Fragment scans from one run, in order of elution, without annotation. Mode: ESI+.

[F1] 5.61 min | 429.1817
142.9377 54
185.1195 31
226.9484 24
243.1581 21
243.2321 21
258.2746 23
269.2262 23
270.3311 32
275.1924 22
278.0756 29
293.9987 21
305.1244 23
305.2079 24
322.3112 22
323.1193 21
324.1289 24
343.1284 22
349.0004 28
349.1566 26
349.2876 25
353.1882 22
359.1436 21
373.2690 31
377.1567 25
382.1436 25
387.1242 48
396.1514 27
398.7383 31
404.1975 22
405.1248 32
409.2342 100
410.2330 23
410.3427 24
411.2301 25
427.1168 21
427.2451 86

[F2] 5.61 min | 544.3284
86.0676 18
104.1101 14
109.0679 13
111.0767 14
124.9975 13
161.1284 17
184.0713 100
193.0916 15
231.1290 26
258.2792 23
259.2717 23
292.1213 15
301.0981 16
339.2647 13
359.2471 16
361.2318 13
380.1931 14
392.7244 18
396.7260 14
429.2294 13
446.2384 15
455.2935 16
464.3453 14
483.2493 30
497.2005 20
498.5238 24
498.9861 14
501.2426 18
507.5093 16
509.9915 18
525.3547 15
527.3874 14
529.2630 18
534.2977 14
541.2715 15
542.3201 28

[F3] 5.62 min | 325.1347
81.0686 96
97.1004 59
121.0995 100
142.9369 54
144.0919 46
151.1254 69
163.1459 70
183.1052 66
233.1915 67
235.1009 69
238.1041 94
243.0959 69
249.2568 66
257.1837 33
283.2742 44
285.2741 57
296.1392 90
300.9156 70
305.1388 79
306.2523 40
307.1202 60
309.1570 67
309.2375 41
313.1415 99
315.1239 67
319.1858 69
323.1833 77
323.2199 56
323.2772 57

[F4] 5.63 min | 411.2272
100.0724 36
111.0454 35
114.0988 29
139.0363 32
171.0982 39
185.1360 35
230.2014 38
230.2497 30
236.2253 33
237.2143 39
245.2293 32
260.2890 30
268.2021 34
281.2780 34
287.0855 34
288.1825 41
313.1345 29
328.2523 36
335.2157 39
338.3380 30
343.1437 33
343.1806 32
350.2848 28
367.3656 30
368.3886 39
371.1505 54
371.1714 46
376.3221 100
377.3216 61
379.2861 37
379.3675 27
380.1743 32
383.1798 39
391.1135 33
397.6627 33
409.2180 38

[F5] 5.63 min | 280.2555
81.0740 29
104.1062 21
112.9941 28
124.9982 26
125.0917 23
135.9698 19
137.0954 24
139.1138 27
139.9955 27
149.1380 30
153.1605 22
155.1125 22
163.1407 26
179.1384 15
205.1585 14
207.1760 16
222.1116 21
239.0940 19
240.0305 22
242.0915 16
245.2230 20
247.1310 28
247.1998 24
260.1284 24
261.1888 23
262.1869 24
280.2567 100

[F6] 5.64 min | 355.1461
99.1131 37
109.1014 69
127.0718 28
136.9207 35
141.0502 28
142.9347 100
142.9641 34
151.0766 29
159.0136 29
161.9838 29
170.1364 29
183.0299 28
212.1935 39
239.1680 31
258.2841 57
259.2047 30
262.2192 27
263.2354 33
277.2140 39
289.1768 28
301.6826 38
311.3200 29
313.1910 33
315.1524 32
318.2195 29
320.2543 38
331.1925 51
332.1982 34
335.2317 39
336.2296 31
337.2412 37
338.2471 34
346.1626 42
353.1740 41
353.2361 29
353.2675 29

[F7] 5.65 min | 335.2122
107.0839 34
123.0765 34
163.1485 24
164.0675 38
164.1160 24
175.9193 12
178.1064 32
214.0152 20
215.0675 33
222.0820 26
227.1407 16
241.0739 21
253.2129 26
254.2189 27
255.2183 25
256.0456 19
258.2757 100
284.2063 26
288.1928 32
290.1794 17
308.1920 11
311.1760 22
312.2126 23
313.1558 33
314.1444 25
317.2439 14
318.1272 13
325.1731 20
330.1808 18
333.1529 26
333.3181 22
333.4145 10
333.7090 10

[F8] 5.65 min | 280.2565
95.0899 18
98.1072 21
154.1276 20
155.0878 15
161.1287 13
169.1047 13
184.0707 15
185.0874 22
215.1726 15
217.1653 13
220.1407 15
221.1517 14
221.2198 12
228.8898 12
240.0892 14
240.1200 13
241.0121 11
245.1857 8
258.1230 16
260.1286 21
261.2259 15
263.2321 4
277.1477 12
280.2595 100

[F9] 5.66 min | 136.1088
110.9720 13
117.9576 10
121.0904 9
132.1012 10
136.1111 100

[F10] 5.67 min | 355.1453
95.0850 49
97.0630 64
110.1035 44
112.0838 55
126.1020 52
136.9229 52
142.9382 67
164.1514 52
167.1484 66
171.1345 66
175.0701 66
212.2367 76
215.0322 43
235.0489 43
249.1592 60
255.1798 45
258.2777 55
263.2512 44
268.2704 44
275.1932 52
289.1765 59
291.1529 41
291.2073 43
293.2111 51
294.2242 47
296.1904 60
302.2425 65
308.2825 39
309.1952 53
311.1300 61
313.1826 62
319.2673 41
324.6956 61
331.1926 69
353.1960 100
353.2409 53

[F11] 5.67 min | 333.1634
91.0550 6
104.0817 2
123.1117 22
129.9505 15
224.1121 17
231.0112 8
252.7914 9
253.0700 9
253.2157 100
254.0112 9
254.2165 21
258.2730 13
263.1350 16
284.2999 22
293.1429 17
293.2077 10
294.2105 14
302.6890 21
303.1740 24
313.1836 16
315.2050 15
329.6707 23
330.0827 24
331.1974 24

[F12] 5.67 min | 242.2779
95.0830 61
125.1005 72
145.9853 29
153.1653 20
155.1050 48
157.0793 85
169.9182 28
171.1449 69
183.0970 48
191.0672 76
195.1521 57
197.1884 53
203.1363 60
205.1897 56
207.1214 17
221.1441 100
222.1263 65
228.0983 68

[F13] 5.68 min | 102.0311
79.0154 84
79.1093 3
82.0211 15
84.9451 7
84.9613 8
87.9707 13
88.0215 100
89.0248 15
91.0256 12
97.0288 56
99.9768 3
100.0307 31

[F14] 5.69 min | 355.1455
91.0538 55
107.0715 47
114.0690 37
119.0877 63
137.1302 38
142.9362 100
149.0529 38
183.0513 38
193.1195 41
198.0096 43
205.1270 44
235.0795 38
245.2292 47
256.2270 55
258.1836 38
258.2780 78
263.0802 39
263.2331 68
271.0714 47
272.2425 40
275.2027 43
282.2767 45
297.1881 58
313.1776 76
314.1774 50
315.2051 38
319.1999 39
332.8694 38
335.1937 40
337.1569 56
337.2812 45
349.2239 42
353.1139 38
353.2632 43
353.3121 42
353.3645 38

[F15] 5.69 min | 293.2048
95.0481 61
133.0980 54
147.1105 50
151.1131 79
155.9788 63
197.1339 52
207.1014 63
214.0383 67
217.1916 61
219.1730 71
220.1877 70
221.1190 74
223.1241 36
224.1420 44
233.0911 73
249.0871 59
251.1487 14
253.1397 42
271.8814 23
274.1208 57
275.1704 40
277.1773 38
277.2123 63
277.7707 67
291.1496 100
291.1904 46
291.2685 48

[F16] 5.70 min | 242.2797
112.0817 26
150.1312 25
177.1355 22
181.1176 21
183.1779 17
203.1406 18
205.2183 5
205.8831 13
207.1358 14
218.1282 16
221.1367 17
225.1532 27
225.1980 31
238.1532 18
242.2835 100

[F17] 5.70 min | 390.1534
86.0936 47
99.0833 46
102.0894 49
109.0618 56
109.0993 44
149.0285 56
174.1392 45
181.0882 50
199.0948 45
219.1759 70
223.1401 45
226.1578 52
243.1610 43
251.1708 56
288.1905 68
303.2746 45
305.1352 50
305.1979 61
307.1096 56
313.2647 45
317.1338 45
318.1198 47
325.1422 71
339.2101 53
343.8860 56
345.1595 57
347.1665 44
367.1633 47
368.1435 47
371.1615 44
371.2503 47
374.2061 50
385.1637 100
388.1905 59
388.2179 59
388.2588 48

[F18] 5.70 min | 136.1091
74.9506 11
113.0340 10
121.0883 9
123.1250 4
136.1116 100

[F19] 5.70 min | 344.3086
97.1023 49
101.0583 44
105.0689 42
109.1055 20
113.1314 44
125.0961 42
139.1443 35
141.1233 41
153.0927 26
163.0756 16
167.1819 35
181.1203 32
189.1108 41
191.1085 44
199.1314 24
205.0472 34
227.1255 29
229.0764 31
237.1192 51
255.2286 100
256.2301 27
258.1196 28
261.1790 41
271.1173 24
272.1604 43
273.0937 36
279.2075 44
281.2511 20
282.2801 20
288.8450 25
303.1602 58
309.2382 29
313.1837 41
338.9792 20
341.2623 20
342.3680 29

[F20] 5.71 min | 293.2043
91.0492 86
93.0715 16
95.0985 73
97.0630 69
99.0768 77
108.0891 77
122.0231 100
135.0567 99
149.1304 79
165.1234 60
167.1148 69
177.1220 66
204.9188 36
220.1727 66
231.0776 73
231.1774 63
232.2104 74
239.1090 16
253.1362 86
274.1765 81
275.1957 44
276.1673 53
276.2136 27
279.1287 46
281.1373 73
291.2010 50

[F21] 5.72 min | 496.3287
101.0622 10
123.1204 9
129.1145 12
137.0602 8
139.1112 10
157.0143 9
177.1088 9
183.0511 9
183.0968 9
184.0325 10
184.0714 100
187.0253 8
214.2506 8
223.1209 9
227.1283 11
239.1213 10
306.1891 9
313.2854 10
325.1401 8
326.1529 9
332.2810 11
341.6664 12
363.2227 8
373.2169 9
381.2338 8
401.2340 11
415.2862 12
425.1406 10
433.1265 8
437.2285 9
446.2174 10
451.3865 10
480.3315 8
493.2774 9
494.1740 8
494.3121 11

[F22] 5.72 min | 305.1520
91.0530 21
109.0991 23
110.9676 17
120.9548 22
123.0807 15
137.0532 20
158.9606 19
169.0889 21
179.1062 28
212.2334 21
213.2380 18
218.1015 33
223.1268 17
244.8986 11
265.1305 14
265.1791 19
268.1170 15
274.1567 24
280.1438 24
281.2608 3
289.2236 25
290.8607 19
295.1600 17
303.2396 13
305.1526 100

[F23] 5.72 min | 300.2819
83.0825 50
97.0649 71
104.0735 100
171.0380 41
173.1266 26
197.0918 13
198.1494 32
207.1757 49
222.1172 56
227.2393 16
228.9195 16
253.2186 45
253.2756 38
258.2760 26
259.3262 40
259.9932 65
261.1337 54
265.2147 33
265.2601 57
268.0942 48
268.1724 55
275.2585 34
282.2530 56
283.8468 59
296.2936 35

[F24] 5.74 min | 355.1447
95.0519 15
100.1141 19
107.0734 18
123.1182 17
127.0760 16
142.9376 16
145.1039 18
148.0871 15
169.0345 16
171.0171 23
171.1056 16
177.1299 17
179.1461 20
187.0307 14
203.1873 17
210.9626 15
212.0857 18
214.0816 16
220.9293 16
221.2281 17
236.1667 16
245.2250 16
249.0993 16
258.2791 19
295.2249 21
295.2796 16
307.0952 16
313.1806 22
329.1885 35
331.1990 18
331.2875 16
331.3129 17
348.1753 19
352.8628 19
353.1694 16
355.1492 100

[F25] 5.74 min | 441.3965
105.0667 3
111.0850 3
117.0899 3
120.1048 3
135.1215 3
136.9195 3
165.1677 3
177.1238 4
202.1107 4
265.8503 3
314.8443 3
319.1239 5
321.9039 3
322.0896 3
322.2676 3
322.3096 100
323.3124 22
325.1398 3
329.1806 3
337.1333 6
355.1514 5
357.1339 3
358.1469 3
367.1551 3
373.1529 4
374.1555 5
378.1585 5
387.2611 3
399.1776 4
401.6924 3
411.2017 3
417.0947 3
417.7575 3
425.2841 3
432.2156 4
441.4026 51

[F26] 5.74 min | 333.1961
151.0762 26
171.1369 29
175.0725 21
185.1384 24
189.1625 21
198.9654 15
221.1482 17
223.0732 12
229.1483 18
241.0424 28
253.2116 88
254.2203 19
259.1722 16
259.2780 26
267.1629 16
271.8810 17
272.2060 26
291.1899 25
293.1256 7
293.1801 17
295.3651 12
302.1764 8
310.9893 25
311.7057 29
313.2712 19
314.0996 8
317.2006 13
331.2115 16
331.6934 25
333.2004 100

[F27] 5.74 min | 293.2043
82.0246 72
125.1004 58
135.1145 62
136.1158 89
148.1138 92
151.1094 86
155.0676 65
159.1136 72
161.0879 100
163.1227 68
167.0659 40
195.1101 72
195.1741 42
211.1275 82
213.0723 42
219.1667 64
223.1238 47
230.0741 92
239.7988 83
251.1231 57
259.2011 36
273.1656 76
277.2000 100
283.0258 61
287.7699 39
291.1879 97
291.2409 62

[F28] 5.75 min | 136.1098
91.0568 13
96.0440 10
109.0596 8
117.9595 12
121.0910 11
136.1128 100

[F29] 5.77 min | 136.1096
117.9618 8
121.0863 8
136.1120 100

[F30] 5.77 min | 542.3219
95.0617 77
99.0833 77
116.0672 68
124.0720 69
136.0858 80
149.0966 85
156.9496 78
157.1217 70
190.1193 75
195.0909 68
199.0246 60
221.1396 65
227.1945 81
229.1456 88
233.0683 64
245.1388 69
254.1476 70
261.0986 64
277.1541 100
288.1688 67
337.1156 68
345.2001 68
383.6824 75
390.2361 67
459.3160 80
474.2881 69
499.2934 63
499.4846 65
512.2463 68
512.4536 63
517.7791 83
523.3353 65
527.3719 67
540.3481 80

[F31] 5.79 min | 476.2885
87.0453 58
89.0598 100
124.0830 63
135.1169 50
165.1319 54
197.1309 62
207.0439 65
222.1498 50
223.9749 47
254.1315 48
255.0906 48
255.2273 65
285.1661 48
298.2557 50
314.2832 49
317.1721 50
324.9751 52
337.2661 81
351.1339 84
351.1714 53
352.1260 56
353.1359 52
354.2026 52
369.1425 84
377.3268 51
387.1541 99
388.1656 52
389.1552 59
390.9712 49
405.1548 95
428.1805 50
437.1702 56
450.1823 49
452.1310 48
459.1151 52
473.2826 52

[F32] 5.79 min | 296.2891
111.0095 63
111.0767 54
112.9894 66
123.1204 78
125.1004 57
137.1254 67
147.1127 100
155.1123 58
165.1268 84
195.1185 13
201.2346 82
213.0870 87
214.0497 55
217.0711 61
219.2037 69
231.9467 18
239.2352 85
243.2039 66
247.2120 81
259.2397 69
267.2671 85
277.2134 61
277.2366 52
278.2781 55
279.1520 64
279.2085 75
294.2068 73

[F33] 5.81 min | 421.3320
83.0806 15
90.0624 19
124.0784 16
126.0561 29
147.1102 18
177.1245 17
189.0474 31
210.1164 18
229.2234 16
233.0905 16
237.0911 21
245.1974 17
251.0863 17
296.2953 22
297.2869 16
315.1302 15
318.2746 47
319.2205 15
320.2966 27
321.3158 18
322.1751 16
339.1471 16
340.2071 16
340.7176 16
343.1649 18
346.6764 15
351.7046 17
355.1413 20
361.2109 15
363.3358 81
364.3335 21
388.2392 28
389.2373 19
419.2825 26
419.7365 15
421.3380 100

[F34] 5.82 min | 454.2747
141.0686 9
143.0398 13
150.1284 9
156.1102 9
171.1003 8
172.9432 9
177.1139 9
188.1072 10
189.1334 9
190.1244 11
225.0134 15
226.1573 8
277.1203 10
277.2462 10
283.2768 8
304.0994 8
333.1484 9
339.2387 9
352.1563 8
352.3244 8
360.7005 9
369.1597 13
382.1977 11
392.1814 12
393.2408 9
396.3015 9
400.1858 9
423.2177 8
426.2571 8
430.2108 9
432.1946 11
436.2963 11
437.2821 10
451.1239 13
452.2764 9
454.2805 100

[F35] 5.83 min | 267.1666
75.9688 5
80.9771 3
98.9833 100
99.0238 4
99.9886 4
100.9874 5
101.8521 2
109.0970 5
122.1067 4
123.1182 4
152.0808 4
155.0462 23
155.1420 3
157.1664 4
173.0507 4
173.1865 2
184.0730 3
185.1303 5
191.1798 4
203.1334 5
209.1080 3
211.1111 29
212.1437 3
213.0666 2
221.1453 4
226.1006 4
227.1042 4
227.1402 4
231.2046 3
240.0238 3
247.1024 3
248.1421 3
249.1464 3
249.2249 4
250.8929 3
251.7290 2

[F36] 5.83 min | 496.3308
85.0991 4
86.0947 4
98.9901 4
102.0671 4
102.0872 4
104.1070 24
111.0829 3
124.9981 10
133.0795 3
166.0657 3
177.0849 4
184.0743 100
195.1129 4
195.1713 3
211.0060 4
223.1327 3
224.1029 3
245.1447 4
249.1244 4
256.1565 4
256.9120 3
258.1132 3
298.0907 3
313.2695 5
314.2842 5
334.1955 4
393.1425 3
416.1767 3
419.2330 7
435.2580 4
455.3062 3
478.3329 11
479.3079 6
483.0439 3
486.5759 5
493.7006 3

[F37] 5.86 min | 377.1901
85.0280 4
86.0306 3
91.0377 4
97.0304 2
99.0435 3
99.1168 3
119.0861 3
121.0992 3
127.0387 3
133.0840 2
145.0504 6
146.0499 3
163.0565 3
171.1029 3
175.1540 2
199.1450 3
227.0471 2
230.0619 3
245.0697 3
249.1431 3
261.1045 3
266.0806 3
297.2401 100
298.2447 9
299.2470 5
307.1252 3
315.1726 2
318.1085 3
337.1817 3
339.2717 3
341.2357 2
358.2327 3
361.1088 2
375.1937 3
375.2663 3
377.1932 5

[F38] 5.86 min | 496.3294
104.1048 59
122.1066 13
123.0850 13
137.0810 12
155.1369 11
184.0026 14
184.0736 100
185.0715 13
211.0955 12
223.1950 11
235.2041 11
243.0859 13
258.1120 25
263.1345 13
277.0971 14
282.2928 14
302.1797 14
309.1981 11
313.2742 15
317.1401 12
323.1654 11
324.3185 12
331.2112 11
345.2068 16
347.2065 12
348.2122 11
362.2027 10
393.1680 10
414.1245 12
431.1586 11
437.2613 11
473.2907 12
477.3130 11
479.3588 12
494.2771 17
494.3085 15

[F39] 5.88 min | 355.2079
89.0588 7
99.1169 8
107.0700 100
108.0721 13
124.1207 8
127.1500 6
133.0979 7
135.0752 7
142.9329 8
147.1200 7
149.1329 8
151.1399 7
161.0551 7
161.1360 7
171.0068 7
173.1345 7
178.0715 7
187.0264 13
193.1192 7
203.1051 9
211.0263 8
222.9633 6
245.2357 8
246.2210 6
263.2334 9
264.1947 8
269.1870 6
275.2594 15
279.3149 6
281.0573 7
290.1527 8
296.2919 20
297.2936 6
324.1647 7
335.2370 7
338.3416 6

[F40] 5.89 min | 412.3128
91.0568 32
109.1033 36
116.1036 36
125.0581 29
125.1004 63
126.8719 27
129.0987 28
137.1278 29
181.0050 39
184.0622 28
222.1854 30
225.0026 27
225.1470 27
227.1673 30
243.1669 33
249.1747 29
261.0983 28
277.2175 28
283.0761 33
307.2557 33
314.3008 28
320.2598 27
321.2646 30
333.2939 33
335.1969 32
338.3379 32
348.3277 27
351.1371 28
355.2559 36
362.1349 35
372.2179 28
373.1285 33
398.1027 34
410.2469 29
410.3764 100
410.7540 63

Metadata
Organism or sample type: Homo sapiens
Mass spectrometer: maXis
Sample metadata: extract: ethanol-water (1:1); method: maXis Impact, ESI positive; time: 4 months after first collection (Time2); material: hand skin swab
Data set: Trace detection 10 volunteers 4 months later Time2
